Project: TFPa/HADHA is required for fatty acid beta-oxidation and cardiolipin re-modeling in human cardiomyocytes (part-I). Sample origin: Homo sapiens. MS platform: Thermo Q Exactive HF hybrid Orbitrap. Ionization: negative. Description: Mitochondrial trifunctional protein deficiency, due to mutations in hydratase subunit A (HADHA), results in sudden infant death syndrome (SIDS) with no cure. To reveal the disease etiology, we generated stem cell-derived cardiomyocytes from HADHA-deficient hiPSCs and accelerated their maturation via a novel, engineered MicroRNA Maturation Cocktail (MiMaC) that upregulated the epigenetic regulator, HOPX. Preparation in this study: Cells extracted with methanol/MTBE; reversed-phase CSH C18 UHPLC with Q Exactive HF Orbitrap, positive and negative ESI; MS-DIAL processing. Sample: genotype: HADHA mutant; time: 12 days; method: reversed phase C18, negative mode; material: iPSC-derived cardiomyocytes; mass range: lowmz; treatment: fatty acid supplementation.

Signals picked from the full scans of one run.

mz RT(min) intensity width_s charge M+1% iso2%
373.2960 2.98 1.8e6 3 1 21 -
333.2799 3.01 1.7e7 3 1 25 3
146.9649 3.04 1.6e6 12 - - -
100.9325 3.05 2.2e6 2 - - -
443.3018 3.09 2.5e6 4 1 26 -
283.2641 3.11 6.6e8 3 1 20 2
457.3172 3.11 3.4e7 4 1 28 6
367.2440 3.11 1.5e7 3 1 22 30
433.2726 3.11 1.3e7 2 1 23 31
365.2672 3.11 9.1e6 3 1 22 2
567.5361 3.11 5.6e6 2 1 45 8
329.2697 3.11 5.4e6 3 1 22 -
615.5394 3.11 4.9e6 3 1 44 9
589.5184 3.11 3.3e6 2 1 39 -
351.2516 3.11 3.0e6 3 1 20 -
635.2913 3.11 2.6e6 2 1 41 -
394.2632 3.11 2.4e6 4 1 16 -
468.3149 3.11 1.5e6 2 - - -
100.9323 3.12 6.0e6 4 - - -
116.9273 3.12 2.3e6 3 - - -
393.2776 3.13 6.7e6 2 1 25 31
417.3223 3.14 3.6e7 2 1 27 4
403.3065 3.14 1.5e7 2 1 23 3
100.9323 3.18 3.6e6 2 - - -
309.2799 3.20 1.7e7 3 1 22 3
158.9745 3.22 8.8e6 22 1 4 -
141.0158 3.22 5.5e6 55 - - -
417.3221 3.22 6.1e8 2 1 25 4
403.3064 3.22 1.6e8 2 1 25 4
393.2778 3.22 8.6e7 2 1 25 31
391.2887 3.22 1.8e7 17 1 26 -
367.2440 3.22 9.7e6 3 1 25 35
100.9323 3.22 7.8e6 3 - - -
104.3302 3.22 6.6e6 2 - - -
104.3325 3.22 3.2e6 2 - - -
116.9273 3.22 2.4e6 3 - - -
100.8264 3.22 1.8e6 2 - - -
115.9195 3.22 1.7e6 4 - - -
104.5811 3.22 1.7e6 2 - - -
377.2730 3.23 5.8e6 6 1 24 -
141.0159 3.23 5.5e6 3 - - -
491.3595 3.24 1.6e6 4 1 44 -
313.0786 3.29 1.8e6 2 1 18 13
335.2957 3.34 1.9e6 3 1 20 -
361.3114 3.49 1.7e6 2 1 28 -
817.5039 3.55 6.2e6 3 1 52 -
505.3907 3.58 2.0e6 3 1 33 7
793.5038 3.59 1.4e7 2 1 46 13
769.5037 3.64 7.8e6 3 1 44 12
311.2956 3.67 6.0e6 3 1 24 3
1167.7019 3.69 1.8e6 3 1 74 26
843.5193 3.70 2.5e6 3 1 57 -
743.4880 3.70 1.8e6 3 1 46 13
445.3536 3.72 3.0e6 3 1 26 5
337.3113 3.72 5.0e6 2 1 25 3
795.5192 3.77 4.8e6 4 1 51 13
1151.7070 3.78 9.9e6 3 1 63 26
819.5196 3.78 1.2e7 3 1 49 16
769.5036 3.80 2.5e6 3 1 44 12
845.5349 3.81 2.9e6 3 1 55 14
100.9323 3.83 3.4e6 10 - - -
745.5039 3.85 3.5e6 3 1 51 13
795.5195 3.87 1.8e7 4 1 48 14
821.5351 3.88 2.5e6 5 1 51 15
771.5193 3.92 2.7e7 3 1 46 13
100.9323 3.94 2.9e6 4 - - -
857.5198 3.98 3.1e7 4 1 50 16
100.9323 4.00 2.3e6 6 - - -
449.3125 4.01 2.2e6 34 - - -
883.5357 4.02 4.7e7 4 1 52 16
833.5201 4.02 6.5e6 5 1 45 14
821.5353 4.04 4.8e6 4 1 52 16
798.5385 4.05 2.1e6 6 1 28 -
733.5513 4.06 2.1e6 3 1 44 11
797.5351 4.07 4.1e6 5 - - -
239.0594 4.07 2.1e6 3 - - -
808.5146 4.08 2.3e6 4 1 46 12
909.5513 4.08 1.5e6 8 1 52 -
859.5354 4.09 8.8e6 3 1 49 14
100.9323 4.11 2.5e6 5 - - -
758.4987 4.11 1.7e6 4 - - -
759.5668 4.15 3.9e6 3 1 47 13
409.3112 4.16 1.1e7 3 1 30 5
797.5351 4.16 3.6e6 3 1 49 17
823.5509 4.17 6.7e6 3 1 51 14
747.5194 4.17 4.3e6 3 1 42 11
134.8935 4.17 1.9e6 3 - - -
745.5040 4.17 1.6e6 4 1 45 -
515.3954 4.18 3.4e6 3 1 32 8
100.9323 4.18 2.9e6 4 - - -
134.8935 4.19 1.9e6 2 - - -
773.5349 4.23 2.9e7 3 1 46 12
100.9323 4.23 2.8e6 11 - - -
869.5562 4.26 1.6e6 3 1 55 13
812.5460 4.28 5.0e6 3 1 48 13
339.3267 4.28 2.5e6 3 1 25 -
798.5309 4.28 1.6e6 3 - - -
365.3424 4.31 6.8e6 3 1 27 4
859.5354 4.31 5.3e6 4 1 52 16
762.5301 4.31 2.5e6 6 1 41 15
799.5512 4.31 2.1e6 5 1 51 13
809.5197 4.32 3.5e6 3 - - -
810.5272 4.34 2.6e6 5 1 42 -
788.5459 4.35 2.4e6 5 1 47 13
911.5668 4.36 5.2e6 4 1 53 17
834.5304 4.37 4.0e6 4 - - -
835.5354 4.38 2.6e7 3 1 50 15
491.3596 4.39 4.3e6 34 - - -
463.3283 4.39 2.8e6 25 1 27 -
838.5618 4.39 2.1e6 5 1 42 14
100.9323 4.40 1.5e6 2 - - -
100.9323 4.42 1.5e6 8 - - -
885.5509 4.44 1.6e8 4 1 52 15
221.3876 4.44 1.8e6 4 2 14 -
911.5667 4.49 2.8e6 5 1 58 15
747.5195 4.51 1.8e7 4 1 44 12
810.5304 4.51 1.2e7 5 1 51 -
861.5511 4.52 9.0e6 5 1 52 15
760.5144 4.52 4.1e6 13 1 44 -
491.3596 4.52 4.0e6 8 - - -
239.0594 4.52 2.3e6 3 - - -
836.5456 4.54 6.9e6 5 1 51 -
492.3622 4.54 1.5e6 8 - - -
840.5769 4.57 1.7e6 4 - - -
786.5303 4.58 7.9e6 5 1 50 -
773.5348 4.61 6.2e6 6 - - -
761.5824 4.63 5.3e7 4 1 47 12
747.5671 4.63 1.0e7 4 1 44 11
788.5448 4.63 3.0e6 6 1 47 -
775.5503 4.64 8.7e6 3 1 44 14
134.8935 4.69 2.1e6 2 - - -
773.5351 4.71 6.6e6 2 - - -
100.9323 4.71 3.6e6 4 - - -
911.5673 4.71 2.8e6 2 1 52 -
812.5457 4.71 3.3e8 4 1 48 13
836.5454 4.71 1.6e8 4 1 52 16
887.5664 4.71 1.1e8 2 1 53 16
786.5302 4.71 3.7e7 4 1 52 14
810.5303 4.71 3.4e7 4 1 45 -
760.5144 4.71 2.1e7 4 1 44 -
871.5714 4.71 2.0e7 3 1 45 15
794.5352 4.71 1.9e7 2 1 50 15
764.5463 4.71 1.7e7 4 1 43 11
774.5314 4.71 1.3e7 3 - - -
801.5666 4.71 1.2e7 2 1 45 14
744.5200 4.71 1.2e7 2 1 42 16
770.5360 4.71 1.1e7 3 1 50 14
885.5506 4.71 9.0e6 4 1 48 -
861.5506 4.71 9.0e6 2 1 69 27
659.5140 4.71 7.1e6 2 1 43 8
750.5307 4.71 6.2e6 4 1 51 -
203.1363 4.71 3.6e6 4 2 15 -
325.1842 4.71 2.6e6 5 1 18 -
835.5337 4.71 2.3e6 4 - - -
485.2730 4.71 1.9e6 4 1 35 -
311.1685 4.71 1.9e6 4 - - -
203.1424 4.71 1.9e6 4 - - -
899.5632 4.71 1.9e6 2 1 77 -
209.1363 4.71 1.7e6 4 - - -
203.3871 4.71 1.6e6 4 - - -
847.5709 4.71 1.5e6 3 1 73 -
821.5546 4.71 1.5e6 4 1 64 -
139.0059 4.73 1.6e6 6 - - -
787.5950 4.74 2.6e6 4 1 49 19
913.5824 4.74 4.0e7 3 1 54 17
391.2886 4.74 1.1e7 5 1 28 -
720.4982 4.74 8.4e6 4 1 42 10
377.2728 4.74 5.8e6 3 1 21 -
686.4771 4.74 5.7e6 3 1 33 -
897.5869 4.74 4.1e6 4 1 57 -
834.5291 4.74 3.7e6 4 - - -
762.5099 4.74 3.7e6 5 1 47 -
647.4663 4.74 2.6e6 2 1 37 -
712.4931 4.74 2.6e6 4 1 53 15
331.2673 4.74 2.3e6 3 1 22 -
367.2439 4.75 8.2e6 5 1 23 32
116.9273 4.75 2.5e6 4 - - -
738.5091 4.75 1.8e6 5 1 42 -
673.4815 4.75 1.5e6 3 1 51 -
158.9745 4.77 5.9e6 6 - - -
100.9323 4.77 4.6e6 3 - - -
394.2629 4.77 1.7e6 3 - - -
505.3753 4.78 1.0e7 8 1 38 8
776.5463 4.78 4.3e6 4 1 46 13
134.8935 4.78 2.7e6 3 - - -
463.3283 4.78 2.5e6 9 - - -
790.5618 4.79 1.7e7 9 1 46 14
491.3596 4.79 4.0e6 2 1 34 9
887.5667 4.82 3.6e7 4 1 53 16
840.5765 4.85 4.2e7 4 1 49 14
826.5619 4.85 5.5e6 5 1 56 14
746.5140 4.85 2.9e6 8 1 50 -
837.5504 4.85 3.1e6 4 - - -
788.5237 4.86 1.5e6 4 1 53 -
838.5614 4.89 4.2e7 6 1 51 -
866.5929 4.90 1.5e7 4 1 53 16
852.5772 4.90 2.5e6 4 1 53 16
816.5773 4.93 4.3e7 4 1 47 13
863.5666 4.93 2.0e7 4 1 55 18
802.5617 4.93 6.6e6 4 1 50 11
